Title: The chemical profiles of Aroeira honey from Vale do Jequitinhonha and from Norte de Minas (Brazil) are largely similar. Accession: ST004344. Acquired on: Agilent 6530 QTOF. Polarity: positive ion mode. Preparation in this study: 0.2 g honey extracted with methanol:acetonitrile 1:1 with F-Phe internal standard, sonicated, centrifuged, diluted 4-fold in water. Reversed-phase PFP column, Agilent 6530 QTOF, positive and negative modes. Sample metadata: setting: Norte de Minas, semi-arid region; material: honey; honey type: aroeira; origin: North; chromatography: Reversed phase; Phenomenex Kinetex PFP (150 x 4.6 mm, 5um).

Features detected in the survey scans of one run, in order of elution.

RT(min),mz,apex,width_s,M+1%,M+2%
2.73,243.018,1.5e3,18,-,-
2.73,364.091,1.5e3,5,-,-
2.73,252.955,1.4e3,5,-,-
2.73,101.023,1.4e3,12,-,-
2.73,606.191,1.4e3,4,79,-
2.73,152.023,1.1e3,11,-,-
2.73,309.014,1.1e3,7,-,-
2.73,577.107,1.0e3,8,-,-
2.73,219.018,3.4e3,19,-,-
2.73,146.023,3.3e3,13,-,-
2.73,125.070,2.7e3,7,-,-
2.73,331.061,2.7e3,11,-,-
2.73,158.081,2.7e3,5,-,-
2.73,739.161,2.6e3,7,46,36
2.73,199.020,2.2e3,15,-,-
2.73,247.079,2.1e3,10,-,-
2.73,279.001,1.5e3,12,-,-
2.73,921.216,1.4e3,8,-,-
2.73,761.159,1.3e3,7,-,-
2.73,495.020,1.3e3,10,-,-
2.73,497.058,1.2e3,3,-,-
2.73,210.972,1.1e3,5,-,-
2.73,202.107,1.1e3,19,-,-
2.73,217.128,9.9e2,14,-,-
2.73,387.094,9.8e2,6,-,-
2.74,152.986,2.9e3,13,-,-
2.74,183.050,2.3e3,9,-,-
2.74,200.547,2.0e3,8,-,-
2.74,307.060,1.8e3,4,-,-
2.74,205.030,1.6e3,17,-,-
2.74,159.025,1.6e3,11,-,-
2.74,174.047,1.6e3,4,-,-
2.74,114.998,1.5e3,17,-,-
2.74,273.031,1.3e3,6,-,-
2.74,257.053,1.3e3,4,-,-
2.74,479.047,1.2e3,23,-,-
2.74,415.057,1.1e3,7,-,-
2.75,291.040,3.6e3,15,-,-
2.75,187.019,3.6e3,15,-,-
2.75,289.001,2.8e3,10,-,-
2.75,597.110,2.6e3,17,-,-
2.75,759.162,2.4e3,7,-,-
2.75,282.075,2.1e3,7,-,-
2.75,271.041,1.9e3,9,-,-
2.75,351.088,1.8e3,3,-,-
2.75,174.043,1.3e3,13,-,-
2.75,156.959,1.3e3,15,-,-
2.75,641.099,1.2e3,6,-,-
2.75,280.995,1.2e3,7,-,-
2.75,236.989,1.2e3,10,-,-
2.75,463.071,1.2e3,3,-,-
2.75,123.044,1.2e3,4,-,-
2.75,155.950,1.1e3,3,-,-
2.76,247.041,3.5e3,15,-,-
2.76,433.020,3.3e3,11,-,-
2.76,291.042,2.6e3,4,-,-
2.76,295.013,2.4e3,9,-,-
2.76,283.038,1.5e3,4,-,-
2.76,168.959,1.4e3,14,-,-
2.76,156.022,1.2e3,6,-,-
2.76,109.065,1.2e3,11,-,-
2.76,231.015,1.2e3,3,-,-
2.76,260.044,1.0e3,8,-,-
2.76,217.029,9.8e2,8,-,-
2.77,272.965,2.0e3,17,-,-
2.77,368.108,1.6e3,9,-,-
2.77,259.110,1.2e3,6,-,-
2.77,633.153,1.0e3,4,-,-
2.77,218.981,1.0e3,5,-,-
2.77,595.070,9.7e2,5,-,-
2.78,137.018,1.9e3,9,-,-
2.78,599.111,1.5e3,10,-,-
2.78,144.024,1.2e3,13,-,-
2.78,120.047,1.1e3,4,-,-
2.78,140.023,1.1e3,7,-,-
2.78,207.028,1.5e3,12,-,-
2.78,244.942,1.3e3,8,-,-
2.78,131.015,1.3e3,5,-,-
2.78,192.049,1.2e3,3,-,-
2.78,325.071,1.2e3,12,-,-
2.79,124.991,2.8e3,16,-,-
2.79,173.029,2.6e3,13,-,-
2.79,198.090,2.1e3,10,-,-
2.79,415.103,1.8e3,7,-,-
2.79,310.138,1.8e3,5,-,-
2.79,301.050,1.4e3,17,-,-
2.79,252.959,1.4e3,3,-,-
2.79,445.109,1.1e3,5,-,-
2.79,580.101,1.0e3,8,-,-
2.80,321.050,2.2e3,13,-,-
2.80,422.166,2.1e3,13,-,-
2.80,435.019,1.7e3,6,-,-
2.80,139.015,1.5e3,6,-,-
2.80,417.051,1.5e3,5,-,-
2.80,182.535,1.3e3,14,-,-
2.80,608.190,1.3e3,4,-,-
2.80,351.076,1.3e3,4,-,-
2.80,273.028,1.3e3,5,-,-
2.80,121.065,1.2e3,7,-,-
2.80,266.996,9.9e2,4,-,-
2.81,307.062,2.4e3,13,-,-
2.81,167.023,2.3e3,10,-,-
2.81,325.021,1.7e3,9,-,-
2.81,295.061,1.6e3,10,-,-
2.81,274.130,1.4e3,8,-,-
2.81,204.980,1.4e3,10,-,-
2.81,197.037,1.3e3,5,-,-
2.81,293.145,1.2e3,6,-,-
2.81,257.058,1.2e3,12,-,-
2.81,589.127,1.1e3,15,-,-
2.81,266.075,1.0e3,4,-,-
2.82,169.009,3.5e3,18,-,-
2.82,309.050,2.4e3,12,-,-
2.82,128.986,2.2e3,8,-,-
2.82,465.068,2.0e3,7,-,-
2.82,176.033,1.3e3,8,-,-
2.82,427.071,1.2e3,4,-,-
2.82,175.018,1.1e3,8,-,-
2.82,254.998,9.8e2,3,-,-
2.83,110.048,3.3e3,7,-,-
2.83,125.021,3.2e3,9,-,-
2.83,377.103,1.9e3,8,-,-
2.83,129.017,1.3e3,5,-,-
2.83,423.069,1.3e3,9,-,-
2.83,577.152,1.3e3,8,-,-
2.83,319.147,1.2e3,4,-,-
2.83,641.094,1.1e3,6,-,-
2.83,157.049,9.8e2,4,-,-
2.83,188.971,9.7e2,11,-,-
2.83,324.015,9.7e2,3,-,-
2.83,125.071,4.0e3,7,-,-
2.83,126.948,3.7e3,20,-,-
2.83,579.101,3.0e3,14,-,-
2.83,249.033,2.5e3,7,-,-
2.83,101.008,2.0e3,17,-,-
2.83,170.033,2.0e3,9,-,-
2.83,198.111,1.9e3,17,-,-
2.83,230.102,1.8e3,12,-,-
2.83,287.072,1.7e3,6,-,-
2.83,264.074,1.2e3,3,-,-
2.83,627.119,9.9e2,6,-,-
2.83,141.010,9.8e2,3,-,-
2.84,189.009,4.3e3,8,-,-
2.84,206.045,3.8e3,7,-,-
2.84,451.031,2.5e3,18,-,-
2.84,171.023,1.5e3,11,-,-
2.84,131.019,1.1e3,5,-,-
2.84,300.981,1.0e3,5,-,-
2.85,585.115,1.8e3,15,-,-
2.85,364.090,1.7e3,7,-,-
2.85,295.065,1.6e3,7,-,-
2.85,140.962,1.5e3,20,-,-
2.85,453.033,1.1e3,6,-,-
2.85,439.048,1.1e3,4,-,-
2.85,283.043,1.1e3,3,-,-
2.85,399.086,1.0e3,9,-,-
2.86,296.125,3.3e3,12,-,-
2.86,161.030,2.5e3,12,-,-
2.86,271.084,2.0e3,4,-,-
2.86,252.955,1.7e3,22,-,-
2.86,279.038,1.7e3,6,-,-
2.86,295.011,1.6e3,9,-,-
2.86,335.133,1.6e3,10,-,-
2.86,276.144,1.5e3,7,-,-
2.86,581.095,1.5e3,17,-,-
2.86,332.967,1.3e3,15,-,-
2.86,368.115,1.1e3,2,-,-
2.86,155.951,1.1e3,10,-,-
2.87,319.064,2.4e3,11,-,-
2.87,390.140,2.2e3,8,-,-
2.87,498.149,1.9e3,7,-,-
2.87,133.050,1.3e3,10,-,-
2.87,127.072,1.1e3,14,-,-
2.87,211.019,1.1e3,6,-,-
2.87,293.069,9.9e2,4,-,-
2.88,114.948,4.1e3,19,-,-
2.88,140.986,2.4e3,28,-,-
2.88,411.093,1.4e3,9,-,-
2.88,361.077,1.3e3,4,-,-
2.88,439.138,1.1e3,7,-,-
2.88,273.028,1.1e3,8,-,-
2.88,386.094,9.9e2,7,-,-
2.88,163.060,9.7e2,5,-,-
2.89,348.099,3.2e3,12,-,-
2.89,279.041,2.0e3,16,-,-
2.89,144.982,1.4e3,3,-,-
2.89,453.027,1.1e3,16,-,-
2.89,218.071,1.1e3,7,-,-
2.89,541.175,4.1e3,8,35,-
2.89,280.061,1.5e3,8,-,-
2.89,427.077,1.4e3,23,-,-
2.89,136.992,1.2e3,13,-,-
2.89,595.075,1.1e3,9,-,-
2.90,124.040,3.0e3,8,-,-
2.90,437.126,1.9e3,13,-,-
2.90,173.028,1.4e3,6,-,-
2.90,279.157,1.4e3,12,-,-
2.90,281.571,1.2e3,3,58,-
2.90,215.015,1.1e3,12,-,-
2.90,283.038,1.1e3,5,-,-
